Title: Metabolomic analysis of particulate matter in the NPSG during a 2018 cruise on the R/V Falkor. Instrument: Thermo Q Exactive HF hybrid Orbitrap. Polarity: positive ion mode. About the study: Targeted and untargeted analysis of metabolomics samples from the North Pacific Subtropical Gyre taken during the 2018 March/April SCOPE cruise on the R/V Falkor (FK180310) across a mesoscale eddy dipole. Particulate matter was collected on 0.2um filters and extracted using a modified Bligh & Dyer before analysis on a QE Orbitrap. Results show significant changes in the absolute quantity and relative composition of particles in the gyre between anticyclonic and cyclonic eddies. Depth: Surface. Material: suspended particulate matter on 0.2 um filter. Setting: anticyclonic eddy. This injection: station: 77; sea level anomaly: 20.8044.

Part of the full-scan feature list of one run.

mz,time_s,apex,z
121.040,184,8.0e5,1
139.050,184,5.2e5,-
171.084,193,1.9e6,-
153.074,193,1.2e6,-
150.113,195,6.0e5,-
124.040,195,4.1e5,-
139.075,204,5.0e5,-
273.089,213,1.1e7,1
268.104,213,2.4e6,1
141.047,213,8.1e5,-
388.037,227,4.2e5,-
138.056,228,2.6e7,1
136.062,228,3.4e6,1
137.059,228,4.2e5,-
353.936,234,9.0e5,-
144.982,235,2.7e6,1
355.934,235,4.0e5,-
181.102,244,4.3e5,-
137.046,286,6.7e5,-
61.040,287,9.4e5,-
112.051,288,7.6e5,-
144.102,296,2.0e6,-
206.139,302,3.7e5,-
132.102,304,4.5e6,1
272.970,304,5.7e5,-
157.097,309,5.1e5,-
76.076,311,1.6e7,1
162.113,312,4.5e5,-
123.100,312,4.5e5,-
122.097,320,4.8e6,-
127.073,320,1.8e6,1
112.051,320,1.3e6,-
139.030,320,4.8e5,-
117.049,322,5.9e6,1
99.045,323,3.9e5,-
106.087,325,4.5e5,-
181.011,328,3.1e7,-
179.005,328,1.1e6,-
180.008,328,6.2e5,-
182.015,330,1.0e6,-
90.092,331,5.9e5,-
141.066,341,5.3e5,-
118.086,343,8.2e7,1
124.100,343,2.1e7,-
111.081,343,9.0e5,1
92.037,344,1.0e6,-
123.097,344,5.3e5,-
123.081,345,2.2e6,-
338.342,345,8.7e5,-
113.060,345,3.7e5,-
115.076,346,5.1e5,-
336.202,346,4.6e5,-
157.097,346,4.4e5,-
334.186,346,4.0e5,-
318.191,346,3.8e5,-
153.077,357,6.4e5,-
121.101,360,4.5e5,-
160.097,370,1.3e6,1
138.055,377,9.2e6,1
169.086,377,9.5e5,-
109.065,377,4.8e5,-
97.065,378,1.1e6,-
175.108,387,4.1e5,-
170.118,393,6.6e5,-
185.092,393,4.5e5,-
139.050,397,4.0e5,-
209.084,397,3.9e5,-
177.036,399,2.0e6,-
168.066,399,5.5e5,-
152.057,400,6.7e6,1
155.054,400,4.6e6,1
162.113,400,4.3e6,1
174.039,400,2.9e6,-
62.061,407,3.3e6,-
148.097,408,2.2e6,1
104.071,408,7.5e5,-
236.149,409,1.3e6,1
180.102,410,7.3e5,1
173.092,411,4.3e5,-
121.032,413,9.0e6,1
165.058,413,1.9e6,1
147.047,414,1.0e6,1
160.097,416,2.3e6,1
312.041,419,8.4e5,-
126.137,421,5.2e5,-
122.081,424,1.3e6,1
171.113,433,7.8e5,1
155.082,435,8.2e6,1
225.983,443,1.0e6,1
227.980,444,1.2e6,-
116.071,446,2.1e6,1
186.954,446,4.3e5,-
184.956,446,4.1e5,-
123.115,447,2.6e6,1
122.108,447,6.1e5,-
123.041,452,1.5e7,1
128.954,452,8.9e6,-
122.007,452,3.7e6,1
120.972,452,2.6e6,-
62.982,452,2.5e6,-
124.898,452,2.3e6,-
126.895,452,2.3e6,-
186.944,452,1.8e6,-
124.041,452,1.8e6,1
95.044,452,8.5e5,-
82.014,452,8.3e5,1
139.018,452,8.1e5,-
97.992,452,6.6e5,-
166.046,452,5.8e5,1
94.546,452,5.4e5,-
181.031,452,4.5e5,-
138.055,452,4.0e5,-
152.071,458,1.3e6,-
164.067,460,5.0e6,1
144.102,460,1.5e6,1
106.087,464,3.6e5,-
165.067,466,5.2e5,-
141.051,468,1.6e6,1
100.025,468,4.6e5,-
143.082,470,1.1e6,1
268.014,473,7.3e5,-
166.086,473,3.9e5,-
132.102,473,1.4e7,1
250.988,473,9.8e6,1
265.004,473,7.7e5,-
80.948,476,3.4e6,-
82.946,476,1.2e6,-
128.954,476,9.4e5,-
62.983,476,7.0e5,-
120.973,476,6.3e5,-
160.097,479,7.1e5,1
135.047,490,3.8e7,1
146.118,491,1.1e6,1
179.074,491,1.0e6,-
162.113,492,2.0e6,1
193.089,494,1.3e6,1
131.070,494,4.1e5,-
129.066,499,1.1e6,-
198.965,508,4.2e5,-
236.149,518,1.6e6,1
246.097,520,4.6e5,1
212.095,524,2.7e6,1
718.022,524,4.3e5,-
148.106,533,1.7e6,1
176.128,538,5.7e5,1
74.097,540,1.2e7,1
338.050,548,3.2e6,-
448.051,548,1.1e6,-
285.047,548,8.1e5,-
287.044,548,5.2e5,-
252.144,550,1.4e6,1
179.041,550,1.2e6,-
269.125,550,3.8e5,-
104.107,551,1.3e7,1
717.061,551,5.2e6,1
340.047,551,2.5e6,-
714.065,551,1.6e6,-
336.053,551,1.5e6,-
554.057,551,1.1e6,-
393.050,551,8.2e5,-
395.048,551,4.1e5,-
556.054,551,3.7e5,-
101.108,552,4.7e5,-
121.068,553,5.4e5,-
283.050,553,4.9e5,-
127.087,553,4.5e5,-
713.066,554,1.2e7,-
711.070,554,9.6e6,1
715.064,554,9.0e6,1
709.073,554,4.6e6,1
719.058,554,2.0e6,-
177.044,554,1.3e6,-
115.087,554,1.1e6,-
342.044,554,1.1e6,-
551.062,554,8.8e5,-
501.054,554,8.3e5,-
103.087,554,8.3e5,-
442.060,554,5.7e5,-
605.063,554,4.5e5,-
503.051,554,3.9e5,-
130.098,554,3.8e5,-
164.128,554,3.8e5,-
444.057,555,1.6e6,-
552.060,555,1.2e6,-
707.076,555,1.1e6,-
499.057,555,1.1e6,-
721.055,555,6.4e5,-
82.538,555,4.8e5,-
164.960,555,4.1e5,1
181.038,555,3.9e5,-
94.046,556,5.6e6,1
194.010,556,3.8e6,1
152.983,556,2.4e6,1
446.054,556,1.8e6,1
60.064,556,1.2e6,-
553.059,556,1.2e6,-
170.994,556,1.0e6,1
117.114,556,9.3e5,-
497.060,556,8.7e5,-
95.044,556,8.3e5,-
